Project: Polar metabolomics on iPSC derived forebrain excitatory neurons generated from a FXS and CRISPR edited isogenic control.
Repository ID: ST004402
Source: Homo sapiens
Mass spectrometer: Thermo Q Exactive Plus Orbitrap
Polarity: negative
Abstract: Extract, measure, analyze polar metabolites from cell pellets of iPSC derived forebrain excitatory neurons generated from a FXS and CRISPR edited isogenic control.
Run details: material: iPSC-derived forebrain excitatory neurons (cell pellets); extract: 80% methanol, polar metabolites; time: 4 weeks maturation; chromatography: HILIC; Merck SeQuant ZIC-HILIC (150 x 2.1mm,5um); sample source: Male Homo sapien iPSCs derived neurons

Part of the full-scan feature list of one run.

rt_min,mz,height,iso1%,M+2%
14.02,197.057,5.3e4,-,-
14.02,195.067,5.0e4,-,-
14.02,181.051,5.0e4,-,-
14.02,211.062,4.7e4,-,-
14.02,188.082,4.7e4,-,-
14.02,160.070,4.5e4,-,-
14.02,216.052,4.4e4,-,-
14.02,163.050,4.3e4,-,-
14.02,188.046,4.3e4,-,-
14.02,218.104,4.1e4,-,-
14.02,176.065,4.0e4,-,-
14.02,187.081,3.9e4,-,-
14.02,106.048,3.9e4,-,-
14.02,145.040,3.8e4,-,-
14.02,96.959,3.8e4,-,-
14.02,170.072,3.8e4,-,-
14.02,196.935,3.7e4,-,-
14.02,92.032,3.7e4,-,-
14.02,194.056,3.5e4,-,-
14.02,224.057,3.5e4,-,-
14.02,269.080,3.4e4,-,-
14.02,270.111,3.4e4,-,-
14.02,245.079,3.3e4,-,-
14.02,190.081,3.2e4,-,-
14.02,225.078,3.1e4,-,-
14.04,74.992,1.3e5,-,-
14.04,146.965,4.4e4,-,-
14.06,128.932,2.3e5,-,-
14.06,113.023,4.3e4,-,-
14.06,198.936,3.8e4,-,-
14.09,165.091,5.1e4,-,-
14.09,126.019,4.1e4,-,-
14.11,94.003,1.4e5,-,-
14.11,115.014,6.0e4,-,-
14.11,97.003,5.6e4,-,-
14.11,84.019,5.5e4,-,-
14.11,156.041,4.0e4,-,-
14.11,164.057,4.0e4,-,-
14.11,153.066,3.7e4,-,-
14.14,126.030,4.6e4,-,-
14.14,215.068,4.3e4,-,-
14.14,131.060,3.8e4,-,-
14.14,182.056,3.8e4,-,-
14.14,109.003,3.5e4,-,-
14.14,200.173,3.3e4,-,-
14.14,167.045,3.1e4,-,-
14.16,220.084,5.7e4,-,-
14.16,178.073,5.7e4,-,-
14.16,108.032,4.5e4,-,-
14.16,231.100,4.4e4,-,-
14.16,187.098,4.2e4,-,-
14.16,206.068,4.2e4,-,-
14.16,121.003,3.7e4,-,-
14.16,141.066,3.7e4,-,-
14.16,216.052,3.6e4,-,-
14.16,94.037,3.6e4,-,-
14.16,191.019,3.2e4,-,-
14.23,220.101,3.3e4,-,-
14.26,117.020,1.2e5,-,-
14.26,140.965,3.4e4,-,-
14.28,112.003,3.8e4,-,-
14.28,235.083,3.3e4,-,-
14.31,74.992,1.4e5,-,-
14.31,168.041,4.2e4,-,-
14.31,165.018,3.9e4,-,-
14.31,122.966,3.7e4,-,-
14.33,117.020,1.4e5,-,-
14.33,201.089,6.0e4,-,-
14.33,163.050,4.5e4,-,-
14.33,174.030,4.2e4,-,-
14.33,181.051,4.0e4,-,-
14.33,119.035,4.0e4,-,-
14.33,180.041,4.0e4,-,-
14.33,171.030,3.8e4,-,-
14.33,198.936,3.5e4,-,-
14.33,176.065,3.5e4,-,-
14.33,132.030,3.4e4,-,-
14.33,188.082,3.3e4,-,-
14.33,103.039,3.3e4,-,-
14.33,214.109,3.2e4,-,-
14.36,215.057,4.1e4,-,-
14.36,213.186,3.7e4,-,-
14.36,122.054,3.1e4,-,-
14.38,200.173,3.5e4,-,-
14.43,216.934,3.8e4,-,-
14.45,186.067,3.5e4,-,-
14.45,168.081,3.5e4,-,-
14.48,158.081,3.8e4,-,-
14.48,72.992,3.2e4,-,-
14.55,117.020,9.2e4,-,-
14.55,107.037,5.2e4,-,-
14.55,130.929,4.4e4,-,-
14.55,131.043,3.2e4,-,-
14.65,180.041,4.6e4,-,-
14.65,148.961,4.3e4,-,-
14.67,117.019,1.9e5,-,-
14.67,97.003,6.0e4,-,-
14.67,137.054,5.1e4,-,-
14.67,164.057,5.0e4,-,-
14.67,216.052,5.0e4,-,-
14.67,163.050,4.9e4,-,-
14.67,115.050,4.8e4,-,-
14.67,268.095,4.5e4,-,-
14.67,153.066,4.3e4,-,-
14.67,238.084,4.3e4,-,-
14.67,174.030,4.2e4,-,-
14.67,92.013,4.2e4,-,-
14.67,224.057,4.2e4,-,-
14.67,178.073,3.8e4,-,-
14.67,216.934,3.7e4,-,-
14.67,106.048,3.6e4,-,-
14.67,135.038,3.5e4,-,-
14.67,131.043,3.4e4,-,-
14.67,167.045,3.3e4,-,-
14.67,171.030,3.3e4,-,-
14.67,187.081,3.2e4,-,-
14.72,74.992,1.3e5,-,-
14.74,196.894,4.3e4,-,-
14.74,128.071,3.3e4,-,-
14.77,117.020,1.3e5,-,-
14.82,82.040,2.3e5,-,-
14.82,116.931,3.3e4,-,-
14.82,117.055,3.2e4,-,-
14.84,216.052,4.2e4,-,-
14.84,109.003,3.8e4,-,-
14.86,115.014,5.3e4,-,-
14.86,149.082,5.2e4,-,-
14.86,197.057,4.7e4,-,-
14.86,206.068,4.6e4,-,-
14.86,281.116,4.5e4,-,-
14.86,136.014,4.5e4,-,-
14.86,123.038,4.4e4,-,-
14.86,235.074,3.8e4,-,-
14.86,248.079,3.6e4,-,-
14.86,121.003,3.5e4,-,-
14.86,95.060,3.4e4,-,-
14.86,250.085,3.3e4,-,-
14.89,117.020,1.9e5,-,-
14.89,89.013,1.5e5,-,-
14.89,165.077,7.6e4,-,-
14.89,186.067,5.8e4,-,-
14.89,197.083,5.6e4,-,-
14.89,215.068,5.5e4,-,-
14.89,217.084,5.1e4,-,-
14.89,176.065,4.8e4,-,-
14.89,164.057,4.7e4,-,-
14.89,187.098,4.4e4,-,-
14.89,145.040,4.3e4,-,-
14.89,93.044,4.0e4,-,-
14.89,187.081,3.8e4,-,-
14.89,207.052,3.6e4,-,-
14.91,226.073,1.1e5,-,-
14.91,241.084,1.1e5,-,-
14.91,240.089,1.1e5,-,-
14.91,255.100,1.0e5,-,-
14.91,230.104,1.0e5,-,-
14.91,115.029,9.7e4,-,-
14.91,224.094,9.4e4,-,-
14.91,253.084,8.4e4,-,-
14.91,223.073,8.4e4,-,-
14.91,267.100,8.2e4,5,-
14.91,258.100,8.0e4,-,-
14.91,230.068,7.6e4,-,-
14.91,181.051,7.6e4,-,-
14.91,218.104,7.4e4,-,-
14.91,256.084,6.9e4,-,-
14.91,207.088,6.9e4,-,-
14.91,229.073,6.4e4,-,-
14.91,222.078,6.3e4,-,-
14.91,227.068,6.3e4,-,-
14.91,188.046,6.1e4,-,-
14.91,141.020,6.0e4,-,-
14.91,163.050,5.5e4,-,-
14.91,231.088,5.2e4,-,-
14.91,227.105,5.0e4,-,-
14.91,273.111,4.8e4,-,-
14.91,211.062,4.7e4,-,-
14.91,221.068,4.6e4,-,-
14.91,283.095,4.5e4,-,-
14.91,231.100,4.5e4,-,-
14.91,171.030,4.5e4,-,-
14.91,208.062,4.4e4,-,-
14.91,266.116,4.4e4,-,-
14.91,279.100,4.3e4,-,-
14.91,227.093,4.2e4,-,-
14.91,201.041,4.1e4,-,-
14.91,280.095,4.1e4,-,-
14.91,224.057,4.0e4,-,-
14.91,204.052,4.0e4,-,-
14.91,233.104,3.8e4,-,-
14.91,245.079,3.7e4,-,-
14.91,254.116,3.7e4,-,-
14.91,211.097,3.7e4,-,-
14.91,260.115,3.7e4,-,-
14.91,240.100,3.7e4,-,-
14.91,252.089,3.6e4,-,-
14.91,121.059,3.4e4,-,-
14.91,324.122,3.4e4,-,-
14.91,312.122,3.4e4,-,-
14.91,226.085,3.3e4,-,-
14.91,265.085,3.3e4,-,-
14.91,168.077,3.3e4,-,-
14.91,292.096,3.3e4,-,-
14.91,295.131,3.2e4,-,-
14.91,225.078,3.2e4,-,-
14.91,284.127,3.1e4,-,-
14.91,209.067,3.1e4,-,-
14.91,256.095,3.1e4,-,-
14.96,121.028,2.2e5,-,-
14.98,117.020,1.3e5,-,-
14.98,215.093,8.4e4,-,-
14.98,140.965,4.5e4,-,-
14.98,94.037,3.3e4,-,-
14.98,270.100,3.2e4,-,-
15.01,196.935,4.7e4,-,-
15.01,92.013,3.6e4,-,-
15.03,122.966,4.2e4,-,-
15.03,199.133,3.2e4,-,-
15.06,249.089,5.3e4,-,-
15.06,153.066,4.7e4,-,-
15.06,161.035,3.9e4,-,-
15.06,170.072,3.7e4,-,-
15.06,116.932,3.5e4,-,-
15.06,141.020,3.4e4,-,-
15.08,135.894,4.3e4,-,-
15.08,151.039,3.3e4,-,-
15.11,116.923,3.9e4,-,-
15.13,165.091,4.5e4,-,-
15.15,151.075,4.1e4,-,-
15.15,117.055,3.6e4,-,-
15.15,160.892,3.2e4,-,-
15.20,74.992,1.3e5,-,-
15.20,158.081,3.6e4,-,-
15.20,136.039,3.4e4,-,-
15.23,168.041,5.1e4,-,-
15.23,116.923,4.0e4,-,-
15.23,196.909,3.6e4,-,-
15.23,156.894,3.5e4,-,-
15.25,115.014,6.3e4,-,-
15.25,130.050,4.3e4,-,-
15.25,102.018,3.6e4,-,-
15.25,175.025,3.3e4,-,-
15.25,174.030,3.3e4,-,-
15.28,197.083,4.7e4,-,-
15.28,137.054,4.2e4,-,-
15.30,220.084,6.7e4,-,-
15.30,96.044,4.1e4,-,-
15.30,244.120,3.3e4,-,-
15.30,189.089,3.1e4,-,-
15.32,131.060,3.4e4,-,-
15.35,232.084,1.0e5,-,-
15.35,229.084,8.9e4,-,-
15.35,182.046,8.1e4,-,-
15.35,230.068,8.0e4,-,-
15.35,84.019,6.8e4,-,-
15.35,192.077,6.8e4,-,-
15.35,229.073,6.3e4,-,-
15.35,131.043,6.0e4,-,-
15.35,172.070,5.9e4,-,-
15.35,158.054,5.8e4,-,-
15.35,197.057,5.5e4,-,-
15.35,136.014,5.5e4,-,-
15.35,186.041,5.3e4,-,-
15.35,93.044,5.2e4,-,-
15.35,187.073,5.2e4,-,-
15.35,109.003,5.2e4,-,-
15.35,217.084,5.1e4,-,-
15.35,206.068,5.0e4,-,-
15.35,176.065,4.9e4,-,-
15.35,95.060,4.8e4,-,-
15.35,234.099,4.4e4,-,-
15.35,208.062,4.3e4,-,-
15.35,231.100,4.2e4,-,-
15.35,136.961,4.1e4,-,-
15.35,238.085,3.9e4,-,-
15.35,226.085,3.9e4,-,-
15.35,233.068,3.7e4,-,-
15.35,168.077,3.4e4,-,-
15.35,226.109,3.4e4,-,-
15.35,137.071,3.4e4,-,-
15.35,227.094,3.4e4,-,-
15.35,240.100,3.3e4,-,-
15.35,245.079,3.2e4,-,-
15.35,140.034,3.1e4,-,-
15.35,192.041,3.1e4,-,-
15.37,176.082,9.2e4,-,-
15.37,132.039,7.0e4,-,-
15.37,119.035,6.5e4,-,-
15.37,182.056,5.8e4,-,-
15.37,163.050,5.5e4,-,-
15.37,201.089,5.4e4,-,-
15.37,215.057,5.2e4,-,-
15.37,174.041,5.1e4,-,-
15.37,92.013,4.7e4,-,-
15.37,139.014,4.7e4,-,-
15.37,180.041,4.6e4,-,-
15.37,106.036,4.6e4,-,-
15.37,194.056,4.6e4,-,-
15.37,106.048,4.5e4,-,-
15.37,160.070,4.4e4,-,-
15.37,148.070,4.2e4,-,-
15.37,195.067,4.0e4,-,-
15.37,202.062,3.9e4,-,-
15.37,113.023,3.8e4,-,-
15.37,123.066,3.7e4,-,-
15.37,187.098,3.6e4,-,-
15.37,145.040,3.5e4,-,-
15.37,211.062,3.3e4,-,-
15.37,207.052,3.3e4,-,-
15.37,147.019,3.2e4,-,-
15.42,103.039,4.0e4,-,-
15.44,117.020,1.3e5,-,-
15.44,196.894,3.5e4,-,-
15.47,107.037,7.1e4,-,-
15.47,158.081,3.9e4,-,-
15.47,116.931,3.6e4,-,-
15.47,160.892,3.4e4,-,-
15.49,93.000,3.2e4,-,-
15.57,94.037,3.1e4,-,-
15.59,94.003,2.2e5,-,-
15.59,117.020,2.0e5,-,-
15.59,115.014,7.1e4,-,-
15.59,221.068,5.4e4,-,-
15.59,158.054,4.9e4,-,-
15.59,132.030,4.7e4,-,-
15.59,127.014,4.3e4,-,-
15.59,135.038,4.2e4,-,-
15.59,118.008,4.1e4,-,-
15.59,170.072,4.1e4,-,-
15.59,151.075,4.0e4,-,-
15.59,156.031,3.6e4,-,-
15.59,192.088,3.4e4,-,-
15.59,209.067,3.3e4,-,-
15.59,106.043,3.2e4,-,-
15.59,151.039,3.2e4,-,-
15.59,233.068,3.1e4,-,-
15.61,119.035,7.9e4,-,-
15.61,217.084,5.6e4,-,-
15.61,136.014,5.4e4,-,-
15.61,93.044,5.1e4,-,-
15.61,92.032,5.0e4,-,-
15.61,216.052,4.7e4,-,-
15.61,72.008,4.3e4,-,-
15.61,72.992,4.3e4,-,-
15.61,139.014,4.2e4,-,-
15.61,134.054,4.1e4,-,-
15.61,188.082,3.8e4,-,-
15.61,92.013,3.7e4,-,-
15.61,201.041,3.7e4,-,-
15.61,112.003,3.3e4,-,-
15.61,188.954,3.3e4,-,-
15.64,74.992,1.3e5,-,-
15.64,200.173,4.0e4,-,-
15.64,199.133,3.7e4,-,-
15.71,220.084,6.4e4,-,-
15.71,188.046,5.4e4,-,-
15.71,112.050,5.2e4,-,-
15.71,192.041,3.4e4,-,-
15.73,76.003,6.1e4,-,-
15.73,215.068,5.2e4,-,-
15.73,174.030,5.0e4,-,-
15.73,141.066,4.8e4,-,-
15.73,137.054,4.6e4,-,-
15.73,131.043,4.6e4,-,-
15.73,164.057,4.3e4,-,-
15.73,131.090,4.3e4,-,-
15.73,171.030,4.2e4,-,-
15.73,156.041,3.8e4,-,-
15.73,131.060,3.6e4,-,-
15.73,123.066,3.5e4,-,-
15.73,116.932,3.3e4,-,-
15.76,117.020,2.0e5,-,-
15.76,168.041,6.4e4,-,-
15.76,206.068,5.8e4,-,-
15.76,218.104,5.4e4,-,-
15.76,119.043,4.8e4,-,-
15.76,204.052,4.7e4,-,-
15.76,145.040,4.7e4,-,-
15.76,186.041,4.6e4,-,-
15.76,160.070,4.4e4,-,-
15.76,168.077,4.3e4,-,-
15.76,124.014,3.8e4,-,-
15.78,174.041,7.1e4,-,-
15.78,186.067,5.9e4,-,-
15.78,201.089,5.7e4,-,-
15.78,197.058,5.7e4,-,-
15.78,195.067,4.7e4,-,-
15.78,187.081,4.6e4,-,-
15.78,231.100,4.5e4,-,-
15.78,176.065,4.5e4,-,-
15.78,266.116,4.5e4,-,-
15.78,190.081,4.2e4,-,-
15.78,270.111,3.6e4,-,-
15.78,187.098,3.5e4,-,-
15.78,265.084,3.5e4,10,-
15.78,117.054,3.5e4,-,-
15.78,211.062,3.2e4,-,-
15.78,223.083,3.2e4,-,-
15.81,135.894,3.9e4,-,-
15.86,103.039,4.0e4,-,-
